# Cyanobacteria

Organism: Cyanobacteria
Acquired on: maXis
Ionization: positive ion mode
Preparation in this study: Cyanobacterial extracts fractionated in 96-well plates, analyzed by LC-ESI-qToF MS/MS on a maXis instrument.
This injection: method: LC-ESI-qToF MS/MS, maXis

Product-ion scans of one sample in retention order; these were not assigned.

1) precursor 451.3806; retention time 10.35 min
413.2640 100.0
388.7797 31.8
381.2993 32.6
352.2721 29.6
253.8736 39.3
236.2354 31.1
226.9583 31.8
214.1462 29.6
188.9731 29.6
178.9892 39.3
147.9592 30.4
98.9870 30.4

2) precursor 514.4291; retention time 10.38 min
514.4225 100.0
512.5480 5.0
511.8148 12.7
511.4023 4.9
490.8282 5.0
474.8091 5.8
474.1057 4.7
471.1163 5.5
450.3325 5.0
316.7844 5.1
310.8259 5.7
308.8850 5.1
305.2056 8.1
252.8718 3.5
242.9266 6.5
226.9504 14.7
182.1251 5.0
166.0089 5.1

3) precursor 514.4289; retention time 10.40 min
514.4233 100.0
512.4336 6.6
512.3729 8.4
511.3533 15.1
510.3946 8.4
473.7342 7.3
471.8041 7.7
395.2306 7.5
380.1902 8.6
379.9108 6.9
243.9383 6.6
242.9235 6.4
239.0583 8.4
235.1416 6.4
226.9477 6.6
184.8897 6.9
152.0938 6.4
135.0405 7.3

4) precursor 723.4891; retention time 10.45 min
723.4828 100.0
721.6467 1.3
721.4703 1.8
720.5137 1.4
686.4350 1.5
685.4425 4.9
604.5267 0.9
408.8915 0.9
408.8432 0.8
376.2195 1.3
375.2117 1.2
354.2441 0.8
350.2286 0.9
339.3451 0.8
317.9017 0.8
235.1328 0.9
226.9484 1.3
135.1263 0.9

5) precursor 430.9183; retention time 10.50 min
429.3153 12.4
428.3033 6.5
420.3266 5.0
414.3131 5.0
376.7551 6.4
361.3358 4.4
320.8665 7.6
294.9401 10.4
282.0622 5.7
252.8739 5.4
228.9473 5.3
227.9548 4.6
226.9506 100.0
193.8356 6.0
184.8857 4.7
171.0105 5.0
125.1310 4.3
90.9783 5.8

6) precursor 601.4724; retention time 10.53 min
595.4138 46.2
582.4981 44.2
559.5464 47.1
558.5546 38.5
430.9660 39.4
430.9094 55.8
396.1211 40.4
387.2780 39.4
386.1898 41.3
359.2544 53.9
335.2139 38.5
333.9615 41.3
299.0923 48.1
236.1344 42.3
229.0017 43.3
226.9527 100.0
209.1082 43.3
192.1105 39.4

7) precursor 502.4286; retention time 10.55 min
502.4234 100.0
500.5233 9.8
500.4101 4.2
450.8708 4.2
389.8413 4.1
388.8524 7.9
363.9286 3.8
362.9307 3.6
320.8640 14.0
308.8963 3.7
299.8605 3.9
269.1376 3.9
252.8786 5.7
226.9484 6.3
218.7963 3.6
160.9702 3.9
158.9603 5.2
135.0798 4.1

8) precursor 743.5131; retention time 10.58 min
743.5045 100.0
741.5028 23.2
741.4857 7.4
725.4886 10.8
672.6199 7.1
634.8618 6.8
619.5291 7.3
472.9172 6.0
442.8675 7.7
430.9211 7.8
400.8005 6.4
367.0785 6.6
332.2173 6.1
271.0735 6.1
242.9291 7.1
241.1919 6.5
226.9519 15.6
184.8920 6.0

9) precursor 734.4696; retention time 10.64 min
734.4590 100.0
732.7903 9.6
731.5296 9.2
730.5387 10.0
710.9146 9.0
597.0898 8.2
569.3757 8.4
514.4213 8.4
434.8457 8.8
430.9120 18.0
394.2887 8.6
376.2183 29.9
375.2137 33.7
296.9822 8.8
262.9271 9.2
226.9508 21.3
158.9666 11.3
79.9951 8.6

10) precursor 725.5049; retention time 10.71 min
725.4969 100.0
723.4867 14.6
721.5222 21.7
700.8572 7.0
687.4388 8.0
686.4380 24.2
685.4362 40.6
678.4609 8.8
621.1288 7.4
592.8194 10.0
591.4860 7.0
524.8281 11.4
456.8404 14.4
262.8885 7.9
226.9521 10.8
200.9576 9.4
184.8884 7.1
158.9623 7.6

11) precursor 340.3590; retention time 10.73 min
340.3560 100.0
338.3442 11.1
338.2444 3.8
338.1933 4.0
321.3113 9.2
300.8186 3.4
268.2658 4.0
238.0462 3.3
184.8854 3.4
163.9101 3.5
146.9196 3.8
142.1286 3.1

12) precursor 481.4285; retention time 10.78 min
481.4229 100.0
383.3511 0.6

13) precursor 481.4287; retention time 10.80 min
481.4225 100.0
250.2515 0.6

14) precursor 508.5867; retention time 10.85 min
508.5794 100.0
506.5964 2.7
492.5386 2.3
441.1436 2.6
440.0031 3.1
439.9446 2.2
348.7872 2.1
318.8025 2.3
306.8983 2.3
284.3060 2.8
271.3141 2.6
270.3217 2.3
257.2968 2.7
256.2585 2.3
240.8675 3.1
183.1441 2.5
149.9873 2.7
125.0953 2.6

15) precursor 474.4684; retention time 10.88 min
474.4640 100.0
472.3280 13.8
472.1017 15.3
471.3637 7.2
471.1086 16.0
453.7780 4.4
355.8517 5.1
336.9290 8.8
270.8540 4.8
265.9629 4.4
238.9561 5.1
227.0298 4.5
226.9501 7.1
200.9537 7.2
173.1146 4.7
172.1138 10.1
167.0668 4.5
116.0533 5.4

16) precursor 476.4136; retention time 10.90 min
474.4652 100.0
474.3006 17.4
474.1042 24.3
473.3423 14.8
457.4274 20.0
444.9392 15.2
377.3462 15.7
348.1631 15.2
337.2207 17.4
321.0988 16.1
270.9721 14.8
256.9107 18.7
256.2890 24.3
250.2582 17.8
213.2119 17.8
185.0020 18.3
158.9611 18.3
142.0134 19.1

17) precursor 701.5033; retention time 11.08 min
701.4948 100.0
699.6334 5.7
698.6553 5.1
698.6027 4.4
569.8890 4.5
566.8969 7.1
498.9022 8.4
498.7379 6.3
431.9159 4.5
430.9121 28.2
420.4157 5.7
364.9307 4.0
363.8707 4.0
362.9254 8.8
302.1387 4.2
226.9489 20.0
205.8481 4.0
158.9624 14.5

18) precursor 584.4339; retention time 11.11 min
581.6385 14.3
581.4116 12.2
581.3732 9.3
530.3922 7.9
518.4442 19.5
517.4413 29.4
516.4373 100.0
515.3466 7.7
470.7354 7.9
470.4289 8.3
433.3855 7.9
410.8197 7.7
410.7511 8.5
380.8879 7.9
378.9017 7.7
301.1328 8.3
268.9533 8.3
226.9502 8.1

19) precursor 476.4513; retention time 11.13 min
476.4582 61.2
474.8199 37.9
474.4566 35.4
474.2753 86.2
473.4809 48.3
473.3328 100.0
441.4436 32.8
431.3115 37.1
365.1583 33.6
351.0426 34.5
340.0473 33.6
282.2881 33.6
256.2596 35.4
226.9545 38.8
182.9929 35.4
173.1116 37.9
172.1127 37.9
116.0499 39.6

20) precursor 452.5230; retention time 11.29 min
450.4401 81.8
370.8375 100.0
369.8187 93.2
320.8571 90.9
200.8620 97.7
187.0302 86.4
164.1499 95.5

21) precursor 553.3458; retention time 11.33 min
553.3389 7.9
551.6296 21.8
551.5847 8.8
551.3599 9.9
550.6319 13.7
550.4130 6.8
515.3063 5.9
500.2744 6.8
498.2826 32.4
497.2779 100.0
492.5509 6.1
483.2953 5.4
482.8316 5.6
471.0999 5.6
461.3831 5.7
195.1183 5.6
184.8915 6.3
142.0802 6.0

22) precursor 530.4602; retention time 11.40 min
530.4531 100.0
528.5566 5.6
528.4937 4.2
527.8030 4.1
527.3367 3.4
521.9891 4.1
455.2981 4.8
430.9075 5.1
393.1208 4.0
393.0813 3.1
382.9508 3.4
352.8966 3.2
326.3423 3.6
266.0546 3.1
226.9520 35.4
190.9044 3.2
158.9615 9.4
123.9474 3.4

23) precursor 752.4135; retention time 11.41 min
749.5917 11.7
749.5352 13.0
749.4821 14.2
712.3773 12.3
711.3809 43.4
710.3875 20.0
709.3815 100.0
674.9159 8.2
447.9237 8.9
430.9154 9.1
354.0978 8.9
348.1604 9.9
346.8062 9.3
331.1491 9.3
290.1356 8.6
251.0876 9.1
226.9500 28.2
158.9641 8.0

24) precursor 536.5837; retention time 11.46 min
536.5762 100.0
534.5657 13.8
533.8564 13.3
492.5526 11.2
445.3706 12.5
444.3752 22.2
374.3186 10.8
332.9664 10.8
284.2937 28.0
254.2896 10.8
253.2001 15.5
203.1792 15.7
197.1310 14.6
193.0998 10.3
177.1620 14.4
173.1336 19.1
121.1012 12.5
107.0877 11.4

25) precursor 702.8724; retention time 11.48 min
701.2996 11.8
700.8305 11.8
700.5350 13.7
699.6476 18.1
658.5562 17.3
566.8813 17.6
534.4802 10.7
494.5597 13.5
431.9136 12.4
430.9141 54.9
418.2764 13.2
411.1671 11.5
363.9349 11.3
362.9260 27.5
336.2127 10.4
318.3124 11.8
226.9496 100.0
158.9596 45.3

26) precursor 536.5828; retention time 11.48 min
534.5593 49.6
533.8439 47.8
533.8124 55.7
445.3784 52.2
444.3757 100.0
346.2606 46.0
293.2341 47.8
284.2935 63.7
270.3142 69.9
241.1944 47.8
235.1492 64.6
209.1324 53.1
204.2039 46.0
200.9528 69.9
187.1441 52.2
145.1016 96.5
133.1045 44.3
121.0991 78.8

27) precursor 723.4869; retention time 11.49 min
721.4860 23.0
720.8088 14.4
687.4224 10.6
686.4376 54.4
685.6441 10.6
685.4346 100.0
587.5714 10.1
508.5921 10.4
434.3603 10.4
430.9182 16.1
411.2317 10.4
326.1685 10.9
312.3044 12.9
227.9545 18.1
226.9501 16.8
214.2186 10.4
158.9611 14.4
149.1306 13.1

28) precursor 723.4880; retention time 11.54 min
721.4832 14.6
720.4784 7.6
686.5802 7.8
686.4401 43.5
685.4350 100.0
660.8012 9.0
641.1594 9.2
514.4175 10.3
496.5724 11.8
495.5661 8.5
488.8015 8.7
447.9081 8.9
438.5021 8.5
430.9413 7.4
430.9082 7.8
352.8961 7.6
226.9540 15.3
158.9666 15.7

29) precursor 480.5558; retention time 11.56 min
480.5504 100.0
478.5112 2.5
462.5128 1.9
460.3409 2.0
446.7899 2.6
441.2982 2.3
439.1409 2.1
411.1241 2.1
385.2329 1.8
369.2873 1.9
343.2296 2.0
296.3284 1.8
270.3181 2.2
256.3075 2.9
229.2402 1.8
226.9527 2.9
158.9694 2.1
142.9428 2.1

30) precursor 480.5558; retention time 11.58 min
480.5495 100.0
464.5135 3.8
463.5146 3.6
442.3035 3.5
441.2969 3.5
439.3240 3.5
439.1319 3.2
399.2492 3.6
354.2508 3.8
294.3170 3.6
256.3039 2.3
256.0252 5.3

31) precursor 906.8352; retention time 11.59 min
904.5685 29.4
903.6849 16.4
903.5646 11.2
886.5609 12.3
770.8471 20.0
702.8729 31.0
634.8687 17.1
576.2761 16.2
575.2620 17.8
520.2378 12.8
498.8917 15.3
460.2214 23.9
431.2186 11.8
430.9130 23.2
362.9299 35.3
228.9554 18.2
227.9490 16.6
226.9514 100.0

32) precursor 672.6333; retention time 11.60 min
672.6235 100.0
670.5458 6.1
670.4870 7.3
669.6470 6.1
669.6090 7.4
669.4884 13.7
658.6429 8.2
615.5705 5.9
598.9197 6.1
515.8849 5.6
401.2471 5.6
387.3110 10.0
364.9425 6.7
362.9259 7.9
330.3410 5.9
226.9474 17.4
158.9605 10.1
135.0541 5.6

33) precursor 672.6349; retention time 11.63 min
670.5950 42.9
642.4054 23.4
631.6374 23.4
544.5383 24.4
537.9216 25.4
524.9509 24.9
430.9232 29.7
415.2808 23.4
388.8487 29.7
387.2412 23.9
384.3835 23.9
366.8871 23.4
362.9293 32.2
346.7933 26.3
276.2024 22.9
226.9495 100.0
181.0809 22.0
158.9622 31.7

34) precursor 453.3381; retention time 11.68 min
453.3338 90.5
414.2780 16.1
387.2908 8.1
386.7701 10.4
386.1689 6.7
385.1729 5.3
384.2729 7.5
383.0098 7.7
259.0261 8.6
252.8762 9.4
215.0973 7.3
188.0424 10.8
187.0659 10.4
187.0344 100.0
184.8832 7.1
178.9884 8.1
158.9618 7.5
117.9591 8.1

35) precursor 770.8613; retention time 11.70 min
699.6754 12.9
634.8816 12.9
567.9203 9.4
566.8928 20.4
566.2067 9.4
544.4867 8.8
523.4283 9.0
499.8958 8.8
498.8988 21.5
494.5706 12.2
430.9096 23.2
364.9444 10.1
362.9301 9.7
227.9526 12.4
226.9502 100.0
158.9635 46.6
133.0546 8.8
64.0160 9.2

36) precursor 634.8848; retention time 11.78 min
633.1178 8.4
632.1356 12.5
631.1095 11.1
566.8949 8.4
566.8253 8.4
536.5724 8.8
498.8933 31.0
466.5272 8.6
430.9164 40.6
363.9341 10.7
362.9260 100.0
351.0222 8.6
294.9416 11.3
294.8770 8.8
235.1354 8.6
234.1611 15.7
226.9507 72.8
158.9637 39.8

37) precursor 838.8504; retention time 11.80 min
772.4894 9.2
770.8508 20.9
709.4514 11.3
703.8612 9.2
702.8698 21.2
677.4249 10.5
634.8723 15.4
585.4415 15.4
566.8889 28.5
561.4971 9.9
528.4516 10.3
498.9096 21.8
494.5577 8.2
437.1943 13.8
430.9134 32.4
362.9280 11.3
226.9499 100.0
158.9621 13.5

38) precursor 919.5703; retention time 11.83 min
919.5594 100.0
901.5494 5.1
622.2849 10.2
591.2613 9.1
578.2910 13.9
564.2725 6.4
563.2621 5.9
536.2443 8.5
534.2637 8.1
519.2367 5.0
518.2294 7.0
506.2615 7.9
503.2468 6.7
491.2426 12.0
477.2588 5.2
430.9082 5.3
226.9526 11.3
158.9641 5.9

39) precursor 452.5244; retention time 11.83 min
452.5207 100.0
450.4658 6.7
413.2656 8.0
370.8148 6.7
362.9273 6.1
361.0454 10.9
271.1203 8.0
254.2851 8.0
226.9451 6.1
219.1264 10.3
187.0371 16.2
184.8862 7.4
158.9641 8.6

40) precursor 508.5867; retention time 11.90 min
508.5804 100.0
506.5548 5.1
505.3078 3.5
474.3318 3.6
453.7799 2.9
440.1582 2.8
340.3606 3.1
336.8045 4.0
310.8011 3.6
295.7250 3.5
284.3333 3.0
283.2939 3.4
270.3148 3.6
268.2174 3.1
256.3033 3.6
242.2720 2.7
226.9485 7.2
184.8942 3.5

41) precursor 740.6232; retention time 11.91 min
738.9785 11.7
738.6278 13.1
737.5724 12.5
737.4751 12.5
678.4666 11.4
675.6182 15.6
674.6239 26.7
673.6263 29.8
672.6273 100.0
447.9044 12.3
430.9099 29.5
398.2193 11.1
391.1928 12.0
362.9270 17.0
338.0146 11.7
336.9141 13.1
226.9518 32.6
203.1447 13.1

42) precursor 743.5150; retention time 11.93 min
743.5090 100.0
725.4953 11.3
689.2791 9.6
674.6393 17.2
673.6311 31.3
672.6295 34.6
607.5209 9.1
562.6314 8.7
525.3969 9.8
448.8963 8.9
432.3071 9.8
418.2741 9.8
331.9614 10.0
263.1154 10.2
226.9480 23.9
189.0913 10.4
135.0061 12.2
122.0339 11.5

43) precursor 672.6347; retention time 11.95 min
672.6285 100.0
670.5591 1.1
669.5623 0.8
658.7333 0.9
433.0486 0.7
430.9123 1.3
362.9272 1.1
356.2601 1.8
331.2948 0.7
317.2265 1.1
316.2240 3.2
250.1808 1.0
226.9513 3.3
206.2551 0.9
200.9557 0.8
193.1416 0.7
139.0367 0.8
129.0762 0.7

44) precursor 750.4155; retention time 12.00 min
713.3864 3.9
712.3823 18.9
711.3817 44.8
710.3841 40.2
709.3812 100.0
693.3447 3.7

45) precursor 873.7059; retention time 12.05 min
870.7320 17.7
855.7340 22.5
855.6765 14.2
838.7065 13.1
837.6779 15.0
832.2876 23.1
830.2855 15.8
760.6050 12.9
758.6031 28.2
757.6072 100.0
745.6063 15.6
575.4938 13.1
535.2766 22.8
498.8858 16.6
430.9152 22.5
347.2545 39.2
227.9538 12.9
226.9483 54.4

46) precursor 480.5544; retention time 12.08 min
480.5502 100.0
464.5377 5.9
446.2875 7.2
371.1967 5.6
270.3202 6.8
264.1288 5.1
259.2830 5.1
256.2951 5.1
227.2456 6.3
184.8827 5.9
158.9534 6.9
139.1109 5.8

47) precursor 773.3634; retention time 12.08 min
770.6444 13.1
709.3952 11.9
634.8631 17.8
566.8871 23.0
498.8967 43.3
494.5645 24.4
474.0712 21.8
473.0680 39.3
436.9854 12.9
431.9133 16.2
430.9167 22.0
417.0117 29.1
405.3236 12.4
362.9247 28.3
345.1589 21.8
226.9518 100.0
158.9619 11.7
147.1131 15.0

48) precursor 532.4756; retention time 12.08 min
532.4708 100.0
530.5757 6.7
530.5313 22.5
530.4244 9.4
530.3602 7.1
529.4190 6.9
487.8334 8.1
463.0632 8.2
451.8083 7.5
430.9457 10.3
382.4043 8.1
381.2881 6.7
364.3759 7.7
332.1483 7.5
226.9967 10.1
226.9508 24.3
184.8909 8.2
90.9768 9.2

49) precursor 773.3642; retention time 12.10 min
773.3530 100.0
634.8767 14.4
566.8844 19.5
498.8955 29.1
495.5723 10.7
494.5602 24.0
474.0776 26.0
473.0732 20.4
430.9168 31.1
417.0100 34.8
415.0006 11.1
362.9259 25.1
360.9484 13.0
345.1604 16.6
227.9512 9.9
226.9514 72.5
158.9636 19.6
147.1153 10.4

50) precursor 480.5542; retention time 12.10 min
480.5518 100.0
478.5372 8.6
439.1450 7.1
438.4642 6.0
368.9278 9.5
315.0902 6.5
258.2627 7.4
257.3008 11.4
256.2948 7.3
256.2643 13.0
255.2886 6.7
254.2742 7.8
232.7825 6.7
228.2708 6.9
158.9591 6.7

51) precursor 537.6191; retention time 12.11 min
537.6123 100.0
535.5862 57.1
534.8316 34.1
520.5865 37.3
495.5759 34.9
492.5534 76.2
472.9033 31.0
453.7753 31.8
364.7650 34.1
336.9303 31.0
314.0171 33.3
295.8181 30.2
284.3350 41.3
284.2965 61.1
279.2821 36.5
268.2995 35.7
145.1021 38.1
122.1019 31.0

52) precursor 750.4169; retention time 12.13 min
750.4092 2.1
713.3890 3.1
712.3861 15.5
711.3842 46.7
710.3873 45.6
709.3851 100.0

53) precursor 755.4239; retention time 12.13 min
714.3884 4.0
713.3878 14.3
712.3867 55.2
711.3839 100.0
710.3866 42.3
709.3818 4.7
696.3526 2.4
695.3483 7.3
655.3149 2.5
226.9524 2.1

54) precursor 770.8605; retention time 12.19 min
634.8777 28.5
567.8931 12.0
566.8881 20.9
549.1016 11.4
498.9074 48.8
473.0712 60.3
430.9131 43.2
417.0091 57.0
362.9237 31.3
360.9477 27.7
345.1593 23.3
289.0967 22.9
263.1316 11.0
227.9565 15.7
226.9516 100.0
158.9647 39.8
147.1180 19.1
88.1095 12.0

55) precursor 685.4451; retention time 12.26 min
685.4341 100.0

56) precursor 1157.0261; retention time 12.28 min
1157.0111 9.6
1106.7531 3.9
975.2952 4.6
911.3146 5.0
806.3729 4.0
782.8210 4.2
672.6206 4.5
644.5783 4.3
498.8928 4.8
496.5665 8.0
495.5639 44.2
494.5633 100.0
434.3632 3.7
430.9354 4.3
362.9284 6.8
344.8500 3.9
241.2377 5.2
226.9493 17.6

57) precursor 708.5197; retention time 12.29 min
665.4584 8.0
664.4556 28.7
663.4496 76.0
609.3991 6.8
608.3861 16.0
607.3878 19.0
553.3331 6.6
552.3275 19.3
551.4132 6.7
551.3268 70.2
497.2709 7.1
496.2663 37.8
495.2627 100.0
440.1983 10.4
439.2011 34.0
350.2053 5.9
307.1077 7.3
280.2758 6.2

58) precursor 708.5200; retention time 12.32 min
705.4342 7.4
664.4543 39.9
663.4518 67.3
608.3925 15.7
607.4601 5.1
607.3858 19.6
553.3282 6.8
552.3298 25.5
551.4086 7.2
551.3263 60.3
497.2772 9.5
496.2673 41.5
495.2651 100.0
440.2067 6.7
439.2013 38.3
384.1404 6.0
383.1375 7.3
158.9727 5.2

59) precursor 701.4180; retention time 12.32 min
701.4113 81.4
685.4358 14.1
557.8715 8.7
498.9026 36.4
430.9113 100.0
404.1552 8.7
397.0366 8.7
379.9337 9.9
362.9281 24.4
345.1619 10.4
312.0444 9.1
294.9352 11.2
291.2006 8.1
226.9514 63.6
158.9638 22.2
147.1130 9.7
137.0811 8.5
90.9396 13.3

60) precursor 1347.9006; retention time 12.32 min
1347.8850 17.6
770.8252 2.2
704.4557 2.2
702.4109 2.4
689.4413 2.0
687.4468 19.5
686.6354 2.1
686.4362 54.8
685.4363 100.0
634.8850 2.6
602.4424 2.2
583.8774 2.5
566.8912 4.8
515.8901 2.1
498.8991 3.1
430.9138 3.2

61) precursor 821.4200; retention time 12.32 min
819.6555 6.0
817.6225 7.0
732.5163 4.9
689.9616 4.5
688.4495 5.2
687.4469 20.0
686.4380 50.1
686.1974 5.0
685.4344 100.0
364.2844 4.6
226.9514 13.0
165.1508 4.7
163.1248 7.8
161.1094 7.5
160.1123 4.7
159.0843 5.0
158.9650 9.1
156.1433 4.5

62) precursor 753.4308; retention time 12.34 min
753.4255 22.9
750.4955 2.9
750.4055 6.2
715.4012 2.7
713.3787 5.3
712.3856 32.6
711.3789 88.0
710.3840 66.2
709.3812 100.0
695.3471 4.8
693.3510 3.7
688.4300 2.8
687.4421 11.9
686.4375 65.1
685.4343 97.4
653.3174 3.6
362.9298 3.6
226.9487 7.6

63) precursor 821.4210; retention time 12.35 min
688.2948 6.6
687.4344 31.9
686.4433 52.6
685.4351 100.0
536.0739 6.6
535.4382 6.8
485.1208 7.2
430.9097 7.9
352.8099 9.7
226.9483 13.7
207.9584 8.4
200.1234 7.4
163.1236 14.3
162.1027 7.6
161.1074 21.4
160.1076 7.4
158.0917 8.1
157.0997 8.1

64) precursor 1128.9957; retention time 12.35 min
1128.9840 9.2
958.4037 3.8
838.8370 5.4
685.4365 5.8
653.1589 4.2
496.9182 4.1
468.9460 4.3
468.5321 5.9
467.5360 43.7
466.5322 100.0
466.4200 4.1
432.9266 4.4
430.9278 6.7
352.8922 4.1
294.9417 4.2
226.9521 14.0
165.1227 4.1
158.9650 3.7

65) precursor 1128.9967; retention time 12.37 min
1128.9861 16.3
1015.6490 3.7
998.8656 3.7
829.7944 3.7
634.8536 4.0
583.7373 3.8
472.4864 4.3
471.0987 4.4
468.5470 3.6
467.5340 39.9
466.5326 100.0
466.3072 3.6
464.4652 4.8
464.3408 3.6
463.0465 3.6
447.8997 4.4
430.9047 3.8
326.9637 3.6

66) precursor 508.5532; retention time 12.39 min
508.5461 100.0
468.1836 3.1
439.1525 2.9
396.3984 3.8
375.2001 3.7
373.9097 3.9
371.1665 3.3
284.3310 5.8
284.2943 5.8
270.3194 3.3
269.0232 3.4
256.2628 12.1
254.2827 3.1
253.1288 3.4
250.2522 3.0
218.9258 3.2
158.9608 3.4
116.1058 4.1

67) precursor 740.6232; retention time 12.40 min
738.6118 12.9
738.5447 10.2
690.8195 10.2
674.6397 10.6
673.6261 59.7
672.6234 100.0
566.9009 13.6
456.8535 11.8
433.8673 11.1
430.9246 16.5
410.2722 10.4
404.9279 12.4
263.1331 13.4
226.9489 55.4
226.9132 10.9
175.0740 9.7
158.9658 17.0
158.0642 11.3

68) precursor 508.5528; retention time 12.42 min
508.5470 100.0
506.5613 4.7
475.3246 2.5
471.8076 2.7
464.5196 5.2
411.7486 2.5
354.3621 2.2
285.2926 2.8
284.2910 3.9
271.3111 3.4
270.3139 4.6
257.2640 2.9
256.2630 12.6
254.2818 2.2
226.9563 2.8
184.2070 2.1
132.8359 2.4
114.0955 2.2

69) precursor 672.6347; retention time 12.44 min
670.4562 28.1
634.8648 29.3
630.3685 36.1
540.0479 19.7
498.9026 34.1
472.9189 18.5
447.9005 25.7
430.9083 18.9
364.9307 18.5
362.9245 34.1
316.2356 18.5
301.2169 19.3
276.1884 38.6
242.9227 18.9
226.9501 100.0
200.9516 26.9
159.9688 24.1
158.9644 29.3

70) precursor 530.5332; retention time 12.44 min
528.5487 50.4
502.6660 14.8
502.5768 20.7
487.3449 13.7
469.7876 12.1
434.3763 17.2
416.1416 14.1
385.1726 18.4
377.7751 15.2
362.9312 16.4
226.9498 100.0
158.9639 28.5
68.0767 14.8

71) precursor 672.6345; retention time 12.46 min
672.6244 100.0
670.4236 1.3
669.3331 1.7
648.5825 1.3
634.8722 1.3
634.0264 1.3
629.3693 1.7
498.8946 1.9
495.5581 1.3
430.9114 2.1
391.2745 1.3
364.9459 1.7
362.9218 2.3
276.1934 2.7
265.9627 1.5
226.9501 7.0
158.9636 2.0
129.9823 1.3

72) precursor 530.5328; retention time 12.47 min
528.5531 13.5
527.5083 12.5
527.3895 13.2
527.2993 10.0
483.5279 14.2
430.9146 15.6
398.0000 14.2
362.9164 10.4
327.8853 13.8
227.9662 20.1
226.9493 100.0
158.9630 29.1
90.9811 16.6

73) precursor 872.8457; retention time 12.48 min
870.8084 10.2
770.8473 14.3
751.8444 9.1
734.8104 9.3
702.8668 15.9
634.8701 10.7
566.8920 18.4
466.5302 9.1
430.9109 26.1
409.1270 9.1
389.8585 12.2
379.9212 14.5
362.9278 29.0
317.2051 10.0
308.9400 10.4
265.9659 10.7
226.9485 100.0
158.9643 12.7

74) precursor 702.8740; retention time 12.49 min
702.8773 10.7
625.8654 7.6
566.8870 23.2
498.9702 8.3
498.8990 29.1
494.4855 9.3
466.5328 8.3
431.9229 7.8
430.9110 75.8
362.9244 29.1
361.1317 12.6
345.1624 8.0
294.9337 7.4
263.1049 7.6
243.9356 13.1
226.9517 100.0
213.1162 9.0
158.9629 26.5

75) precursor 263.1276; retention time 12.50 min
263.1248 100.0
261.1292 61.4
252.8660 6.9
242.8757 5.4
211.8426 6.1
199.1224 7.7
180.9863 7.4
149.1138 6.6
147.0889 5.4
129.9841 7.1

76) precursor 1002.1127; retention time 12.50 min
725.5945 9.4
702.8694 8.1
651.9110 7.2
524.6036 7.8
523.5975 25.8
522.5945 71.4
495.5723 29.9
494.5651 100.0
483.7279 8.1
467.5377 8.5
466.5302 9.6
430.9063 12.4
362.9288 12.2
337.0749 7.2
298.9373 9.0
294.9384 10.3
226.9518 27.2
216.9190 7.1

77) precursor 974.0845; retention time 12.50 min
970.6863 8.1
838.8502 18.5
770.8564 11.7
702.8588 9.4
634.8710 10.4
566.8765 9.4
498.8954 10.4
495.5681 39.5
494.5663 100.0
468.5430 11.4
467.5372 21.0
466.5350 46.8
466.2432 8.4
430.9151 13.6
362.9255 38.7
353.0905 9.1
294.9337 11.0
226.9511 62.6
